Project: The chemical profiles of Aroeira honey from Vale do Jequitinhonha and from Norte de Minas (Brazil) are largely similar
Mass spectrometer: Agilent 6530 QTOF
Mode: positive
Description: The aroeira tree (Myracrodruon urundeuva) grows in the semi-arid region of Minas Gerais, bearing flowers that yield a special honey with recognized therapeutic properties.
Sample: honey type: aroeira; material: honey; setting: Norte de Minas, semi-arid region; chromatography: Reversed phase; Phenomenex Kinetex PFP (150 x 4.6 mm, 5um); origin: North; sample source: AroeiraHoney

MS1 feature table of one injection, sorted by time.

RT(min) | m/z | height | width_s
3.03 | 217.120 | 2.2e3 | 5
3.03 | 130.050 | 1.6e3 | 13
3.03 | 137.018 | 1.2e3 | 9
3.03 | 289.048 | 1.2e3 | 4
3.03 | 114.995 | 1.0e3 | 5
3.03 | 265.023 | 4.2e3 | 30
3.03 | 219.017 | 2.1e3 | 3
3.03 | 249.043 | 1.5e3 | 21
3.03 | 441.299 | 1.1e3 | 16
3.03 | 511.162 | 1.1e3 | 9
3.03 | 321.052 | 1.0e3 | 5
3.03 | 525.139 | 1.0e3 | 11
3.04 | 292.139 | 2.4e3 | 6
3.04 | 167.025 | 1.8e3 | 10
3.04 | 142.994 | 1.2e3 | 10
3.04 | 276.077 | 1.2e3 | 19
3.04 | 213.085 | 1.2e3 | 5
3.04 | 287.121 | 9.9e2 | 13
3.05 | 146.090 | 4.2e3 | 5
3.05 | 219.018 | 2.0e3 | 18
3.05 | 302.086 | 1.2e3 | 6
3.05 | 239.017 | 1.2e3 | 7
3.05 | 173.099 | 1.1e3 | 4
3.06 | 172.097 | 4.6e3 | 5
3.06 | 144.066 | 2.4e3 | 6
3.06 | 110.070 | 1.5e3 | 6
3.06 | 427.076 | 1.2e3 | 31
3.06 | 547.142 | 1.1e3 | 5
3.06 | 116.930 | 9.9e2 | 13
3.07 | 140.962 | 1.2e3 | 6
3.07 | 416.154 | 1.1e3 | 6
3.07 | 202.108 | 1.1e3 | 6
3.07 | 219.049 | 1.0e3 | 7
3.08 | 394.171 | 2.0e3 | 6
3.08 | 322.149 | 1.8e3 | 12
3.08 | 252.956 | 1.5e3 | 11
3.08 | 353.304 | 1.0e3 | 8
3.08 | 377.104 | 1.5e3 | 12
3.08 | 291.041 | 1.3e3 | 9
3.08 | 436.059 | 1.2e3 | 4
3.08 | 259.081 | 1.2e3 | 12
3.08 | 276.999 | 1.1e3 | 5
3.08 | 129.008 | 1.1e3 | 5
3.08 | 376.160 | 1.1e3 | 6
3.08 | 205.068 | 1.0e3 | 10
3.08 | 207.033 | 1.0e3 | 4
3.09 | 381.145 | 2.7e3 | 32
3.09 | 314.085 | 1.6e3 | 5
3.09 | 129.054 | 1.2e3 | 5
3.10 | 240.943 | 2.2e3 | 71
3.10 | 261.094 | 2.2e3 | 6
3.10 | 174.990 | 1.3e3 | 31
3.10 | 113.023 | 9.8e2 | 8
3.11 | 128.107 | 1.1e3 | 10
3.11 | 261.031 | 1.1e3 | 10
3.11 | 141.958 | 1.0e3 | 20
3.11 | 361.111 | 1.0e3 | 14
3.12 | 125.071 | 3.1e3 | 8
3.12 | 109.051 | 2.0e3 | 3
3.12 | 236.150 | 1.1e3 | 3
3.12 | 156.101 | 1.1e3 | 6
3.13 | 298.114 | 3.1e3 | 4
3.13 | 244.942 | 1.5e3 | 35
3.13 | 168.066 | 1.5e3 | 6
3.13 | 142.946 | 1.1e3 | 12
3.13 | 321.120 | 9.9e2 | 3
3.14 | 291.105 | 2.0e3 | 3
3.14 | 122.097 | 1.8e3 | 6
3.14 | 125.927 | 1.6e3 | 4
3.14 | 242.064 | 1.4e3 | 4
3.14 | 170.082 | 1.2e3 | 6
3.14 | 140.958 | 1.2e3 | 7
3.14 | 465.119 | 1.0e3 | 16
3.14 | 161.065 | 2.8e3 | 9
3.14 | 215.012 | 1.2e3 | 8
3.15 | 302.144 | 3.3e3 | 5
3.15 | 161.067 | 3.0e3 | 11
3.15 | 160.097 | 1.4e3 | 5
3.15 | 332.135 | 1.3e3 | 7
3.16 | 395.115 | 1.0e3 | 3
3.17 | 146.081 | 1.8e3 | 13
3.17 | 303.123 | 1.6e3 | 6
3.17 | 180.974 | 1.5e3 | 17
3.17 | 109.102 | 1.2e3 | 5
3.18 | 143.022 | 1.4e3 | 5
3.18 | 185.040 | 1.3e3 | 2
3.18 | 256.990 | 1.1e3 | 5
3.18 | 258.111 | 1.1e3 | 2
3.19 | 198.113 | 2.5e3 | 12
3.19 | 316.994 | 2.7e3 | 30
3.19 | 245.121 | 1.9e3 | 13
3.19 | 114.092 | 1.3e3 | 9
3.19 | 239.016 | 1.2e3 | 14
3.22 | 141.004 | 1.0e3 | 8
3.23 | 152.070 | 3.6e3 | 7
3.23 | 254.994 | 1.9e3 | 28
3.23 | 303.151 | 1.2e3 | 5
3.23 | 305.123 | 1.0e3 | 5
3.24 | 292.148 | 1.3e3 | 4
3.24 | 287.072 | 1.3e3 | 8
3.24 | 162.075 | 1.3e3 | 4
3.24 | 185.043 | 1.2e3 | 9
3.24 | 186.112 | 1.2e3 | 7
3.24 | 322.148 | 1.0e3 | 3
3.25 | 381.082 | 2.3e3 | 6
3.25 | 298.107 | 1.1e3 | 3
3.25 | 246.133 | 2.2e3 | 10
3.25 | 287.076 | 1.5e3 | 11
3.25 | 128.986 | 1.4e3 | 10
3.25 | 159.020 | 1.1e3 | 11
3.26 | 232.132 | 3.0e3 | 65
3.26 | 359.095 | 1.2e3 | 4
3.26 | 122.971 | 1.1e3 | 6
3.27 | 302.137 | 3.4e3 | 5
3.27 | 142.993 | 1.6e3 | 9
3.28 | 140.957 | 1.1e3 | 4
3.28 | 315.153 | 1.1e3 | 4
3.28 | 330.088 | 1.1e3 | 5
3.28 | 107.070 | 1.0e3 | 2
3.29 | 161.062 | 1.7e3 | 11
3.29 | 252.957 | 1.6e3 | 21
3.29 | 141.957 | 1.0e3 | 3
3.30 | 244.942 | 1.6e3 | 32
3.30 | 214.107 | 1.0e3 | 12
3.31 | 259.077 | 3.1e3 | 4
3.31 | 264.131 | 1.3e3 | 5
3.32 | 259.080 | 3.5e3 | 3
3.32 | 137.964 | 1.1e3 | 29
3.32 | 368.144 | 9.9e2 | 3
3.33 | 172.097 | 2.9e3 | 4
3.33 | 464.374 | 2.5e3 | 4
3.33 | 234.136 | 1.8e3 | 3
3.33 | 120.953 | 1.6e3 | 18
3.34 | 142.086 | 2.5e3 | 5
3.34 | 230.104 | 1.0e3 | 4
3.35 | 217.068 | 4.6e3 | 3
3.35 | 126.092 | 1.9e3 | 5
3.35 | 114.997 | 1.2e3 | 10
3.35 | 217.070 | 3.1e3 | 5
3.35 | 234.988 | 1.1e3 | 9
3.35 | 187.061 | 1.0e3 | 2
3.36 | 288.144 | 1.2e3 | 3
3.36 | 393.100 | 1.1e3 | 5
3.36 | 319.100 | 1.1e3 | 7
3.37 | 200.128 | 4.0e3 | 4
3.37 | 130.086 | 3.7e3 | 3
3.37 | 437.128 | 3.4e3 | 4
3.37 | 182.081 | 3.3e3 | 3
3.37 | 424.181 | 2.9e3 | 4
3.37 | 344.136 | 2.9e3 | 3
3.37 | 144.066 | 2.7e3 | 3
3.37 | 380.190 | 2.5e3 | 3
3.37 | 361.109 | 2.3e3 | 3
3.37 | 140.108 | 1.9e3 | 3
3.37 | 509.145 | 1.8e3 | 4
3.37 | 290.158 | 1.7e3 | 4
3.37 | 210.077 | 1.6e3 | 9
3.37 | 186.113 | 1.6e3 | 3
3.37 | 130.123 | 1.6e3 | 2
3.37 | 191.037 | 1.5e3 | 5
3.37 | 322.142 | 1.4e3 | 4
3.37 | 360.165 | 1.4e3 | 4
3.37 | 318.153 | 1.3e3 | 4
3.37 | 160.135 | 1.3e3 | 3
3.37 | 162.075 | 1.3e3 | 5
3.37 | 165.057 | 1.1e3 | 2
3.37 | 286.090 | 1.1e3 | 7
3.37 | 123.044 | 1.1e3 | 8
3.37 | 320.169 | 1.1e3 | 3
3.37 | 300.147 | 1.1e3 | 3
3.37 | 205.069 | 1.0e3 | 7
3.38 | 437.125 | 4.5e3 | 3
3.38 | 393.136 | 4.0e3 | 4
3.38 | 226.071 | 3.8e3 | 3
3.38 | 231.084 | 3.7e3 | 4
3.38 | 324.156 | 3.5e3 | 2
3.38 | 296.075 | 2.9e3 | 3
3.38 | 142.050 | 2.5e3 | 3
3.38 | 292.146 | 2.5e3 | 4
3.38 | 158.117 | 2.4e3 | 3
3.38 | 276.091 | 2.3e3 | 5
3.38 | 491.135 | 2.2e3 | 3
3.38 | 465.121 | 1.9e3 | 4
3.38 | 180.066 | 1.9e3 | 3
3.38 | 107.049 | 1.8e3 | 3
3.38 | 476.138 | 1.8e3 | 3
3.38 | 317.122 | 1.6e3 | 4
3.38 | 510.117 | 1.6e3 | 2
3.38 | 378.178 | 1.5e3 | 5
3.38 | 342.154 | 1.4e3 | 3
3.38 | 451.144 | 1.4e3 | 5
3.38 | 150.060 | 1.3e3 | 7
3.38 | 258.130 | 1.2e3 | 5
3.38 | 305.122 | 1.2e3 | 4
3.38 | 270.096 | 1.0e3 | 4
3.38 | 460.155 | 1.0e3 | 3
3.38 | 376.159 | 9.9e2 | 3
3.39 | 275.075 | 3.3e3 | 3
3.39 | 331.099 | 2.6e3 | 5
3.39 | 393.133 | 2.5e3 | 5
